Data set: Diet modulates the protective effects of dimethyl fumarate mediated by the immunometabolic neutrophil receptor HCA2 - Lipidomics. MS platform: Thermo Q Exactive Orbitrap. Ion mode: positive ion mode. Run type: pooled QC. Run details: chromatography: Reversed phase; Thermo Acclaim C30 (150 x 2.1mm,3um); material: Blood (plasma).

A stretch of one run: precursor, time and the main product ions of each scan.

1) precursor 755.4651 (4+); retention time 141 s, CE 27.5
213.5983	6
281.7846	5
309.2804	11
326.2514	5
363.0930	8
392.2836	6
417.5188	5
440.1106	7
457.7484	6
457.8222	7
755.4730	100
1294.9305	9

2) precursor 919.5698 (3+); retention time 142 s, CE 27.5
214.5405	30
281.2494	100
282.2521	28
309.2806	70
417.3430	35
521.0698	37
1119.5920	44
1134.0355	39
1827.9832	43

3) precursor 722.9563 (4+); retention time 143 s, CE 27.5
257.0786	35
281.2490	41
283.1768	37
307.2626	33
309.2794	100
412.7384	40
580.6049	38
638.6599	44
1690.8458	49
2185.3252	54

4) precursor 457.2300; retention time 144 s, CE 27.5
54.0149	3
74.0931	4
91.9480	7
91.9540	14
146.9823	55
149.9066	5
232.8262	5
311.2585	30
391.1901	5
413.1999	5
442.1105	5
457.2332	100

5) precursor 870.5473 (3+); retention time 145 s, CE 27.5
188.0262	7
221.1396	13
238.4038	8
239.1498	12
264.3583	9
281.2484	13
283.1772	14
283.2617	10
307.2643	29
309.2797	100
310.2840	13
338.7815	9
371.2291	13
385.4339	10
1810.2467	14

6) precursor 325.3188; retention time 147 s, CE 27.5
70.9952	2
91.9498	5
91.9548	4
158.9218	3
325.3223	100

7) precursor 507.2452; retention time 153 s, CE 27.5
91.9484	11
91.9542	11
142.1375	5
146.9821	54
154.0741	5
320.8141	5
485.9956	6
507.2501	100

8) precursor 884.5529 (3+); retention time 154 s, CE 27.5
221.1385	9
239.1489	13
247.1954	7
283.1759	19
283.2608	8
287.3537	8
304.9377	10
307.2652	61
308.2691	16
309.2800	100
327.2032	17
371.2304	11
507.2841	10
2470.6423	14

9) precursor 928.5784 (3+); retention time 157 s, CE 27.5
239.1507	21
283.1761	12
293.6466	10
307.2638	75
308.2686	20
309.2791	100
310.2850	16
327.2030	15
333.8223	10
415.2528	13
424.4699	14
1218.7784	14
1265.2473	14

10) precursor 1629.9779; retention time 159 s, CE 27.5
119.4310	8
128.6747	7
132.3995	7
133.4990	8
146.9817	11
148.9811	9
152.4224	10
180.7165	9
427.9037	13
483.2509	60
507.2482	100
508.2550	44
542.3282	39
543.3302	21
566.3278	28
973.9981	17

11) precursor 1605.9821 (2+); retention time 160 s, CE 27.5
382.8908	2
483.2500	76
484.2540	21
507.2507	40
508.2539	12
527.8531	2
534.3604	4
542.2640	1
542.3235	100
543.3262	29
566.3234	41
567.3268	15
586.2995	2
686.8391	2
1062.6528	4
1085.6627	5
1086.6604	7

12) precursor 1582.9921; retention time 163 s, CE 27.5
146.9818	7
184.0739	19
198.0903	4
483.1806	5
483.2502	100
484.2539	55
485.2549	17
502.3382	3
520.3425	12
534.3585	3
535.3630	4
542.3245	59
543.3271	41
544.3344	18
675.6837	3
774.2085	4
1131.5590	3
1390.1019	3

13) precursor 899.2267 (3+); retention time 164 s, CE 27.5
195.1223	3
221.1388	4
239.1496	6
243.1235	7
283.1756	9
307.2643	20
308.2692	5
309.2795	100
310.2831	12
327.2028	12
371.2293	6
375.2028	4
415.2531	4
451.8464	3
459.2817	3
463.3387	3
512.4476	4
1193.2828	4

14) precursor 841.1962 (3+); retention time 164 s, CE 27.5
175.0971	6
177.1131	31
199.0979	5
239.1497	6
283.1762	11
283.2636	11
287.1502	5
307.2650	11
309.2798	100
310.2822	22
327.2039	11
419.2282	5
459.2862	5
868.0643	5
941.8715	5
1248.5909	5
1317.9545	6
2202.4180	5

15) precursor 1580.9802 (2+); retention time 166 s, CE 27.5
286.1077	2
385.9502	2
483.2503	66
484.2539	2
534.3589	4
542.2379	3
542.2630	1
542.3235	100
542.4091	2
751.3382	2
762.3221	2
1061.6631	6
1267.3209	2
2358.2869	3

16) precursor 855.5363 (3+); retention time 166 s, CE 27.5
177.1127	31
195.1235	5
221.1390	5
239.1492	7
243.1240	3
283.1768	10
283.2627	5
287.1501	3
307.2651	8
309.2797	100
310.2828	22
327.2036	7
331.1770	3
371.2282	7
375.2012	5
419.2305	3
507.2827	4
547.3363	4

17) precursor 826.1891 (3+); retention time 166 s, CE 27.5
175.0968	8
177.1129	27
195.1232	6
221.1393	7
239.1492	6
243.1227	6
281.2488	7
283.1757	8
283.2637	7
287.1509	5
307.2637	17
309.2795	100
310.2836	16
327.2030	11
371.2284	7
375.2029	7
459.2852	5
503.3049	4

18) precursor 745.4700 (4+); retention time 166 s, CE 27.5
204.9584	2
214.8336	3
221.1383	6
239.1497	8
244.1451	3
283.1764	6
283.2636	10
309.2799	100
310.2831	27
327.2020	7
2488.5481	6
2682.1892	5

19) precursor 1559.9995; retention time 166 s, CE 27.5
110.7928	11
115.2383	12
131.1864	12
178.8463	14
184.0736	85
367.7664	19
478.2217	22
481.1308	24
483.2519	57
520.3419	100
521.3438	29
542.3243	28
740.9487	29
753.0378	28
888.8326	24
992.1641	23
1055.9374	26
1340.8594	28

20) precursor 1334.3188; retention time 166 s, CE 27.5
104.1074	100
110.9066	6
140.9183	5
146.9821	8
348.3070	6
351.2176	8
375.8764	7
483.2495	58
484.2522	17
507.2484	10
516.2787	7
542.3195	31

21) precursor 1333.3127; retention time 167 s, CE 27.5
104.1074	100
163.7963	12
264.8430	12
331.1687	12
440.9312	13
483.2485	60
507.2441	19

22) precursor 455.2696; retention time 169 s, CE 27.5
85.0525	24
90.0375	5
120.0812	32
121.0890	4
146.0604	15
152.0535	18
161.0716	6
163.1124	4
175.0869	6
176.0950	5
189.1031	11
203.1185	48
235.0907	81
236.0984	73
237.1062	8
343.1485	7
399.2113	100
455.2751	6

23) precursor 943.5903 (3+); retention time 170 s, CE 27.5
195.1229	2
199.0972	3
221.1390	3
239.1493	5
243.1230	4
283.1767	8
309.2797	100
310.2830	17
327.2030	5
331.1761	3
371.2295	4
415.2555	4
419.2284	3
459.2842	3
463.2540	3
507.2807	3
996.5267	3
2037.1960	3

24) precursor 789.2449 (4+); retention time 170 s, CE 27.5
221.1388	5
239.1496	5
243.1234	3
265.2538	4
283.1764	7
283.2643	6
287.1505	5
309.2796	100
310.2821	17
327.2039	7
371.2303	4
415.2574	4
419.2303	4
459.2802	3
463.2594	4
507.2827	3
1184.5922	3
1675.8428	3

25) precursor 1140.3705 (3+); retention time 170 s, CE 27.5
267.5304	15
279.4260	15
282.2477	14
309.2799	100
309.3098	15
309.4729	17
310.2821	20
459.2519	27
461.1749	19
505.1813	17
518.3258	27
568.3436	23
570.3548	32
577.5211	20
2590.0374	28
2609.3840	23

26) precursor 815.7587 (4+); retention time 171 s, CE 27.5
230.5342	6
258.4672	5
270.6357	5
283.1752	7
283.2633	13
290.9295	5
309.2800	100
310.2837	22
347.3707	5
351.4412	6
356.1422	6
892.1044	9
1646.3076	8
1993.5082	10
2445.8015	9
3017.4353	9

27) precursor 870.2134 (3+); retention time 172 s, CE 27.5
195.1230	5
199.0969	4
221.1397	5
239.1491	6
243.1234	3
283.1765	8
283.2640	3
287.1498	4
307.2645	14
309.2797	100
310.2833	17
327.2025	7
331.1767	4
371.2285	5
375.2032	4
415.2565	3
419.2303	5
507.2831	3

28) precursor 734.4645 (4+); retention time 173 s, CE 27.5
221.1395	4
239.1501	7
283.1756	6
283.2643	10
287.1498	4
309.2799	100
310.2836	21
327.2020	7
331.1773	3
371.2290	4
467.7568	3
507.2863	3
583.6270	3
744.6663	3
801.5433	3
873.5751	3
1828.1196	4
2190.3931	4

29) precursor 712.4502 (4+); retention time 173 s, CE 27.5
195.1239	5
199.0962	5
221.1402	5
239.1496	5
243.1237	7
283.1751	14
283.2649	18
287.1516	5
307.2643	31
308.2668	7
309.2802	100
310.2834	27
327.2017	9
371.2304	6
375.2049	5
463.2611	7
551.3047	6
1177.9215	7

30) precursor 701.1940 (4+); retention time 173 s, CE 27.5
195.1227	6
199.1771	5
283.2654	22
309.2797	100
309.3141	7
310.2853	13
328.5144	6
494.0730	8
636.0092	7
703.5244	8
1831.5557	10
